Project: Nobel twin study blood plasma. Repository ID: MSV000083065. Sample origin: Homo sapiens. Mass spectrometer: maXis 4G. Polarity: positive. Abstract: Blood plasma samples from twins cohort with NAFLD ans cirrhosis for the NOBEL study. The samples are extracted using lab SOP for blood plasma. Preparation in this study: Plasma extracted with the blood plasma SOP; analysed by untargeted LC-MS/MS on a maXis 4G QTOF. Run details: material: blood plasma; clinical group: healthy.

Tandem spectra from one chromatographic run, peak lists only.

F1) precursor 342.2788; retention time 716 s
strong (>30%): 340.359 184.074 262.254 284.300
medium (5-30%): 124.999 342.278 340.315 185.076 298.918 323.243 114.959 87.100 254.806 177.126 339.169 100.075
weak (<5%): 115.075 123.046 208.046 262.836 340.060 98.107

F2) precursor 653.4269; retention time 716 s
strong (>30%): 391.199 393.195 392.198 371.163
medium (5-30%): 184.072 173.015 200.996 262.038 389.187 479.212 389.165 104.109 150.048 373.174 482.181 167.012 181.058 170.992 183.035 144.996 174.984 240.029

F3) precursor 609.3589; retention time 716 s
strong (>30%): 609.360 184.074
medium (5-30%): 485.741 176.069 119.085 181.085 237.108 279.237 418.739 600.822 283.777 209.014 255.214 477.029 117.092 211.150 299.059 353.165 419.184 419.362 161.059 249.030

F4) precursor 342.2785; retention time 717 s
strong (>30%): 340.361 184.073
medium (5-30%): 262.252 284.296 79.056
weak (<5%): 185.083 263.259 285.307 307.236 256.269 264.276 330.201 233.150 262.224 118.087 283.270 339.095 121.031 175.153 219.173 340.211 124.997

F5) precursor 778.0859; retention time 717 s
strong (>30%): 693.989 184.073
medium (5-30%): 736.039 694.988 185.080 243.945 756.559 764.551 163.947 155.003 449.964 348.987 284.003 246.918 297.925 774.562 265.015 125.000 327.978 259.985 276.992 443.693

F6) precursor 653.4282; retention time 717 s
strong (>30%): 391.199 393.197
medium (5-30%): 392.207 373.182 375.185 388.199 389.189 184.073 651.412 275.096 371.158 255.094 293.160 82.065 181.077 216.016 213.019 349.851 474.274 158.991 195.175 199.028

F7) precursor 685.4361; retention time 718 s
strong (>30%): 685.437
medium (5-30%): 184.075
weak (<5%): 597.958 124.999 241.911 266.996 349.248 190.902 668.532 599.948 84.089 389.344 151.024 325.158 359.026 579.595 292.119 639.267 160.973 372.147 557.298 171.014

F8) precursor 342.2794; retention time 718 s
strong (>30%): 340.359 284.296 184.076 262.259
medium (5-30%): 285.302 263.260 340.314 133.102 86.099 135.115 107.049 171.099 189.003 185.083 125.076 163.006 323.240 251.090 275.194 97.098 225.114 262.197

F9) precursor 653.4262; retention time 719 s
strong (>30%): 391.197 371.174 393.204 389.185
medium (5-30%): 392.203 156.977 373.201 174.992 170.994 169.051 184.072 333.002 373.165 203.020 314.074 638.435 175.027 373.051 305.139 186.084 210.080 544.037

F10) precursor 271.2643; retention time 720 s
strong (>30%): 271.267
medium (5-30%): 215.018 170.064 103.076 176.013 121.074 121.103 256.156 83.050 125.964 223.869 101.060 204.862 104.079 130.999 149.134 239.145 249.025 119.978

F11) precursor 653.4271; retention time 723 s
strong (>30%): 391.199
medium (5-30%): 160.990 229.059 170.994 157.012 421.821 138.058 207.936 481.351 325.234 625.339 179.065 410.138 163.150 377.733 390.222 581.292 255.992 379.224 316.122 361.152 470.221

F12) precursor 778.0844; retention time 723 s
strong (>30%): 184.074 693.992
medium (5-30%): 736.030 694.992 125.000 764.553
weak (<5%): 216.953 778.086 694.894 758.560 143.829 236.966 275.944 694.828 302.066 415.693 306.175 348.973 170.999 757.476 693.915 185.080

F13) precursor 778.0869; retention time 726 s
strong (>30%): 693.988 184.074
medium (5-30%): 736.035 778.082 245.934 695.004 225.928 317.938 561.988 737.048 86.096 124.998 243.941 764.546
weak (<5%): 186.079 357.934 757.553 774.658 760.553 286.027 298.901 216.062

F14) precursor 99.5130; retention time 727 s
strong (>30%): 97.011 88.005 79.000 89.004 98.007
weak (<5%): 92.948

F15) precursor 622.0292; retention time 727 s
strong (>30%): 622.029
medium (5-30%): 619.494 620.496 339.253 290.928 540.005
weak (<5%): 558.021 308.937 416.957 289.939 232.921 331.953 229.921 267.947 125.997 243.943 245.939 393.969 210.924 225.926 413.973 517.851

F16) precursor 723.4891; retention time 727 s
strong (>30%): 184.075 663.458 551.328 495.269 685.435 664.454 439.205
medium (5-30%): 383.142 686.443 496.275 327.080 607.392 552.330 665.462 185.078 721.595 328.079
weak (<5%): 124.999 251.043 608.394 86.096 441.214

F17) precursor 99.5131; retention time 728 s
strong (>30%): 97.012 88.005
medium (5-30%): 98.003 79.996 89.001 78.999
weak (<5%): 83.934 83.994

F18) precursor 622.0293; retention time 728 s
strong (>30%): 622.031
medium (5-30%): 540.010 619.493 558.018 245.935 267.945 415.968
weak (<5%): 475.992 227.930 333.952 289.945 620.489 477.985 351.959 287.946 247.930 250.912 309.951 393.976 331.954 271.933 455.998

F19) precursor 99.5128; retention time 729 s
strong (>30%): 97.010 88.004
medium (5-30%): 98.008 78.999 89.003 83.997 84.995
weak (<5%): 88.060 82.030

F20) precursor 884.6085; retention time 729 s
strong (>30%): 884.606
medium (5-30%): 184.073 722.545 843.982 347.094 93.041
weak (<5%): 542.847 609.504 844.983 151.074 472.229 104.109 227.964 76.010 562.278 717.300 253.964 359.001 319.931 883.080 165.055 741.438

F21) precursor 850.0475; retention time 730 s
strong (>30%): 808.001
medium (5-30%): 184.074 850.052 809.005
weak (<5%): 675.974 807.909 227.925 831.567 245.935 543.960 246.917 299.924 185.949 830.575 248.916 175.992

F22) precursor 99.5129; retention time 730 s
strong (>30%): 97.010 88.004 98.006
medium (5-30%): 78.999 89.003 96.974 78.002

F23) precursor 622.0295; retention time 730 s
strong (>30%): 622.029
medium (5-30%): 540.006 413.974 619.492 620.495 455.984
weak (<5%): 269.940 290.924 119.086 475.990 228.912 311.948 287.951 184.072 272.952 558.022 254.930 331.949 478.983 268.990 210.926 245.940

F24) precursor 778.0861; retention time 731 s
strong (>30%): 184.074 693.993
medium (5-30%): 736.040 225.931 429.958 694.994 778.090 297.931 737.038 764.570 765.560
weak (<5%): 756.547 409.947 125.000 185.076 233.982 183.953 244.943 774.570 422.706 283.998 664.466

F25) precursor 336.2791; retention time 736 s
strong (>30%): 184.074 250.255
medium (5-30%): 124.999 264.268 236.237 263.155 170.157 240.228 135.086 251.253 219.098 249.103 253.044 186.080 229.127 239.252 128.108 143.126 117.959 149.024 166.066 185.074

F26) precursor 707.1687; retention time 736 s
strong (>30%): 707.166 184.073
medium (5-30%): 185.078 703.554 579.974 357.071 663.460 528.477 299.059 704.575 225.041 359.035 327.093 301.064 447.962 383.138 551.326
weak (<5%): 300.064 373.107 382.760 496.270 227.038

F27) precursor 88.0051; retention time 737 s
strong (>30%): 79.001

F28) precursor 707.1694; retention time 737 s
strong (>30%): 707.173 184.073
medium (5-30%): 185.078 579.991 186.076 285.012 286.010 528.480 447.118 495.272 300.067 704.561 703.574
weak (<5%): 207.034 664.066 86.095 315.946 383.145 223.063 284.038 125.003 607.393

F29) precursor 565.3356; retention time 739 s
strong (>30%): 565.337
medium (5-30%): 545.491 562.501 307.107 251.047 310.309 527.499 346.741 153.173 264.277 282.279 295.224 281.295 363.180 563.347 184.073 214.091 523.304 240.858 528.487 391.147 391.308

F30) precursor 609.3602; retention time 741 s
strong (>30%): 609.361
medium (5-30%): 280.231 80.948 591.298 164.117 184.178 534.619 603.455 466.992 329.322 137.062 437.777 202.964 227.087 392.740 447.712 324.943 576.605 593.333 232.065 441.294 567.526

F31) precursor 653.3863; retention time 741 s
strong (>30%): 653.388
medium (5-30%): 184.074 391.202 315.146 306.287 403.185 613.386 119.086 278.071 271.162 173.015 439.065 123.042 204.098 405.213 339.095 190.910 333.153 195.954 214.081 220.072 284.814

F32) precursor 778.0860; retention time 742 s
strong (>30%): 184.073 693.992 736.041
medium (5-30%): 694.997 778.092 125.001 561.969 776.576 774.573
weak (<5%): 737.054 295.935 383.259 764.551 185.075 541.966 738.082 775.585 451.947 225.932 215.966 167.060 429.951

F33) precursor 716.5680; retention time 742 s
strong (>30%): 264.269 184.074 698.567
medium (5-30%): 536.502 518.498 265.272 699.565 537.497 519.500 520.510 252.264 282.280 700.583 327.082 254.251 506.494 528.499 185.077 495.267 272.887 239.247 713.545

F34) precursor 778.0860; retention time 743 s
strong (>30%): 184.074 693.989
medium (5-30%): 736.040 695.000 764.564 561.980 778.080 429.953 185.077
weak (<5%): 236.972 541.956 245.010 737.041 243.941 317.936 735.956 225.929 581.981 226.922 124.997 86.097 469.968

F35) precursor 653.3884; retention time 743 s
strong (>30%): 653.386
medium (5-30%): 184.077 391.197 337.169 262.036 414.160 651.475 597.386 389.180 131.004 650.316 174.988 175.989 377.194 243.211 381.203 142.994 205.094 262.249 403.190 95.088 151.009

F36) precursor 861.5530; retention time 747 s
strong (>30%): 163.113 415.175 471.239 527.303 184.072
medium (5-30%): 693.366 637.301 581.241 472.245 219.176 416.179 528.301 164.116 149.061 83.049 675.351 694.364 563.213 731.411 267.125 529.315 619.291

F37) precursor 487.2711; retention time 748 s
strong (>30%): 487.274 219.177 259.171 203.143 479.763
medium (5-30%): 336.116 480.761 320.089 220.179 204.146 478.178 348.056 485.345 177.067 480.263 481.274 338.119 304.054 260.146 292.067 278.025 305.088

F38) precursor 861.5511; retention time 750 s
strong (>30%): 415.176 163.112 527.299 471.239 637.303 581.244 184.072 731.425 693.373
medium (5-30%): 619.287 638.301 694.369 219.177 149.059 749.419 528.304 675.348 259.170 563.227 365.195 147.081 732.412

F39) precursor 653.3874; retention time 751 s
strong (>30%): 653.385
medium (5-30%): 184.071 190.903 337.171 198.021 282.283 215.023 173.024 209.084 335.152 153.094 651.374 157.984 95.087 533.995 225.043
weak (<5%): 151.001 164.995 281.246 524.393 632.958 125.059

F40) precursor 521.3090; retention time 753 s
strong (>30%): 521.310
medium (5-30%): 190.905 104.110 248.988 97.100 153.030 167.057 366.302 272.164 399.171 299.113 454.837 476.398 505.228 505.447
weak (<5%): 240.109 282.890 155.071 168.183 287.113 354.656 148.989

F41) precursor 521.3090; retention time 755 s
strong (>30%): 521.308
medium (5-30%): 184.075 307.113 519.377 283.027 365.176 421.242 253.042 235.092 263.893 183.065 137.100 405.990 277.175
weak (<5%): 139.106 208.903 481.185 286.268 463.245 127.077 225.042 287.105

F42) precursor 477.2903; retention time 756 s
strong (>30%): 365.172 253.045 421.228 366.167
medium (5-30%): 309.104 254.046 165.091 390.781 140.908 122.008 417.278 159.122 271.068 243.079 415.991 97.065 354.753 141.168 312.071 123.041 262.837 233.080

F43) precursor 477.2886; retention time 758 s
strong (>30%): 477.286
medium (5-30%): 365.164 253.044 308.812 254.043 239.119 155.175 475.240 137.094 461.263 200.971 299.069 181.125 309.873 95.092 421.416 434.894 337.198 185.083 347.131 437.258 119.079

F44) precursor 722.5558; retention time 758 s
strong (>30%): 184.074 722.553
medium (5-30%): 720.574 719.560 185.077
weak (<5%): 124.999 663.458 86.099 603.440 664.442 656.214 442.188 215.181 111.121 195.065 483.790

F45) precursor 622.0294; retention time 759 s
strong (>30%): 622.029
medium (5-30%): 540.009 245.939 393.969 227.926
weak (<5%): 477.994 558.016 455.995 415.969 287.949 413.988 267.939 274.936 475.995 395.966 243.941 289.939 204.974 331.959 309.952 494.008 351.957

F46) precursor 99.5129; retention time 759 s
strong (>30%): 97.011 98.008
medium (5-30%): 88.005 78.999 97.083 89.005

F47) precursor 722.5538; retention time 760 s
strong (>30%): 184.074 722.552
medium (5-30%): 719.572 384.737 720.582 663.487
weak (<5%): 125.002 185.074 495.258 664.479 137.063 529.604 191.903 147.116 554.941 174.997 245.220 284.296 663.442 175.076 540.397 682.992

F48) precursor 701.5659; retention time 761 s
strong (>30%): 184.074 264.269
medium (5-30%): 682.560 701.562 520.512 265.273 683.567 185.075 521.514 252.270 282.277 125.001
weak (<5%): 502.499 698.414 684.566 522.506 256.265 166.062

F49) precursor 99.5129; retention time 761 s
strong (>30%): 97.010 88.005
medium (5-30%): 98.008 89.003 97.034 78.998 80.000 93.004 83.996

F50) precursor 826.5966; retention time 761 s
strong (>30%): 184.075
medium (5-30%): 808.582 809.590
weak (<5%): 826.595 86.096 185.078 824.575 125.001 810.608 807.586 806.559

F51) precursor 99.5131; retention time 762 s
strong (>30%): 97.011 88.005 98.008
medium (5-30%): 89.001 78.999 79.994

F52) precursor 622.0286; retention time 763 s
strong (>30%): 622.027
medium (5-30%): 540.004 274.932 247.933 413.977 190.905 477.990
weak (<5%): 309.949 254.923 227.925 541.013 245.936 558.011 243.941 342.926 393.972 248.921 269.941 391.979 268.987 287.949 292.919

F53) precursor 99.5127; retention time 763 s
strong (>30%): 97.010 88.005 98.007
medium (5-30%): 89.002 79.997 93.002 84.925
weak (<5%): 78.998 83.990

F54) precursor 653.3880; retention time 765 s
strong (>30%): 653.389 119.086
medium (5-30%): 120.091 133.066
weak (<5%): 141.053 243.084 621.442 461.308 492.070 315.152 531.290 87.040 400.206 89.056 403.204 339.304 581.293 129.029 353.153 127.048 151.110 650.340

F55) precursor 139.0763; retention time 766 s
strong (>30%): 139.077
weak (<5%): 109.102 95.061 97.064 127.954 83.008 111.054 80.947 122.048 121.079 116.972 79.020 115.964 86.058

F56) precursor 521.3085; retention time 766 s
strong (>30%): 521.309
medium (5-30%): 299.070
weak (<5%): 477.435 343.221 119.087 433.753 519.360 139.048 232.029 97.103 111.082 137.130 171.991 383.065 212.888 212.939 344.766 420.756 505.455 285.076 190.903 172.028

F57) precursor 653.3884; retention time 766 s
strong (>30%): 653.385 119.087
weak (<5%): 494.583 367.182 111.048 286.150 607.463 120.089 104.899 287.149 243.083 651.425 313.340 635.293 89.040 153.021 375.161 184.064 250.264 522.131 568.462 275.928

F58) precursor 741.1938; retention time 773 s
strong (>30%): 299.062 359.027
medium (5-30%): 300.062 281.048 429.094 355.072 503.110 239.097 225.043 184.076 505.113 301.065 599.502 207.034 341.018 416.039 285.006 147.065 149.043 326.963 430.090 282.055

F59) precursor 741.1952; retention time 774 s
strong (>30%): 299.063 281.053
medium (5-30%): 503.107 239.096 359.030 167.056 429.092 355.070 300.065 225.044 147.066 149.047 301.060 221.085 504.106 356.077 415.039 599.500 430.090 285.008 431.092 506.105

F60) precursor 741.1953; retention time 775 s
strong (>30%): 299.064 503.111 149.046 281.054 429.088 239.094
medium (5-30%): 300.066 167.056 359.031 415.039 225.044 344.977 355.072 504.111 301.062 285.014 326.966 266.998 221.085 430.094 599.505 227.042

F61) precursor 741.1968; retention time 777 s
strong (>30%): 299.062 429.092 359.030 149.048 300.062 281.049 599.510 239.096
medium (5-30%): 504.106 503.105 167.057 301.059 505.118 415.040 184.074 430.091 355.074 341.019 225.047 326.964 240.094 147.064

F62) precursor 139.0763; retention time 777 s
strong (>30%): 139.077
medium (5-30%): 116.967 88.009
weak (<5%): 115.962

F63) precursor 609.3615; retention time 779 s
strong (>30%): 609.360
weak (<5%): 564.357 483.930 606.427 445.373 321.150 123.043 324.144 285.010 123.118 140.962 194.030 195.068 374.820 537.246 582.993 127.071 190.906 207.097 215.122 593.343 607.321
